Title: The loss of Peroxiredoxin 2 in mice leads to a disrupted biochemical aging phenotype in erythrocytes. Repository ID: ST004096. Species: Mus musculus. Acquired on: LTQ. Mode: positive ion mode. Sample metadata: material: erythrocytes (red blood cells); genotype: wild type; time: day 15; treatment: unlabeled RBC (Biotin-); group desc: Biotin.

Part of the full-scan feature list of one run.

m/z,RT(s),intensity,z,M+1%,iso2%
894.6,372,2.3e4,-,-,-
917.1,372,1.9e4,-,-,-
472.3,372,1.7e4,-,-,-
448.3,372,1.6e4,-,-,-
466.2,372,1.5e4,-,-,-
469.0,372,1.4e4,-,-,-
630.3,372,1.3e4,-,-,-
348.0,372,1.1e4,-,-,-
612.3,372,8.1e3,-,-,-
306.3,372,5.1e4,-,-,-
890.1,372,4.0e4,1,63,-
505.3,372,3.7e4,-,-,-
527.2,372,3.2e4,-,-,-
839.1,372,3.2e4,-,-,-
297.1,372,3.0e4,-,-,-
749.6,372,3.0e4,-,-,-
584.3,372,2.9e4,-,-,-
268.2,372,2.6e4,-,-,-
872.6,372,2.4e4,-,-,-
537.9,372,2.2e4,-,-,-
524.5,372,2.2e4,-,-,-
311.2,372,2.1e4,-,-,-
803.3,372,2.1e4,-,-,-
556.0,372,1.8e4,-,-,-
743.2,372,1.8e4,-,-,-
457.2,372,1.6e4,-,-,-
363.1,372,1.3e4,-,-,-
471.3,372,1.2e4,-,-,-
554.6,372,1.2e4,-,-,-
492.4,372,1.1e4,-,-,-
574.0,372,1.1e4,-,-,-
903.0,372,1.1e4,-,-,-
558.2,372,9.8e3,-,-,-
832.6,373,4.5e4,-,-,-
303.5,373,3.5e4,-,-,-
756.5,373,3.1e4,1,58,-
393.3,373,2.9e4,-,-,-
586.2,373,2.7e4,1,35,-
533.5,373,2.5e4,-,-,-
622.8,373,2.3e4,-,-,-
504.2,373,2.2e4,-,-,-
482.2,373,2.2e4,-,-,-
376.2,373,2.0e4,-,-,-
292.3,373,1.9e4,-,-,-
822.6,373,1.8e4,-,-,-
758.7,373,1.4e4,-,-,-
458.2,373,1.4e4,-,-,-
304.0,373,3.3e4,-,-,-
293.2,373,2.3e4,-,-,-
335.0,373,2.3e4,-,-,-
755.5,373,1.8e4,-,-,-
844.3,373,1.7e4,-,-,-
315.2,373,1.7e4,-,-,-
266.2,373,1.7e4,-,-,-
960.6,373,1.1e4,-,-,-
938.2,373,6.9e3,-,-,-
207.7,373,5.6e4,-,-,-
831.7,373,5.1e4,-,-,-
445.3,373,3.7e4,-,-,-
308.1,373,3.2e4,-,-,-
509.4,373,1.8e4,-,-,-
543.8,373,1.7e4,-,-,-
414.1,373,1.7e4,-,-,-
815.7,373,1.7e4,-,-,-
160.2,373,1.7e4,-,-,-
264.1,373,1.5e4,-,-,-
722.7,373,1.3e4,-,-,-
461.2,373,1.2e4,-,-,-
658.3,373,1.2e4,-,-,-
660.0,373,1.2e4,-,-,-
329.9,374,5.9e4,-,-,-
392.1,374,5.9e4,-,-,-
439.4,374,5.2e4,-,-,-
863.1,374,5.1e4,1,52,-
875.4,374,3.2e4,-,-,-
823.4,374,2.9e4,-,-,-
298.1,374,2.4e4,-,-,-
322.2,374,2.1e4,-,-,-
447.3,374,2.1e4,-,-,-
779.5,374,2.0e4,-,-,-
430.2,374,2.0e4,-,-,-
904.6,374,1.8e4,-,-,-
871.8,374,1.5e4,-,-,-
847.4,374,1.3e4,-,-,-
896.6,374,1.3e4,-,-,-
100.2,374,4.3e4,-,-,-
408.4,374,4.1e4,-,-,-
438.6,374,3.9e4,-,-,-
796.5,374,3.2e4,-,-,-
838.5,374,3.2e4,-,-,-
867.4,374,3.0e4,-,-,-
840.3,374,2.6e4,-,-,-
850.4,374,2.5e4,-,-,-
534.4,374,2.4e4,-,-,-
416.2,374,2.4e4,-,-,-
377.3,374,2.4e4,-,-,-
778.4,374,2.3e4,-,-,-
552.1,374,2.3e4,-,-,-
531.3,374,2.3e4,-,-,-
405.4,374,2.2e4,-,-,-
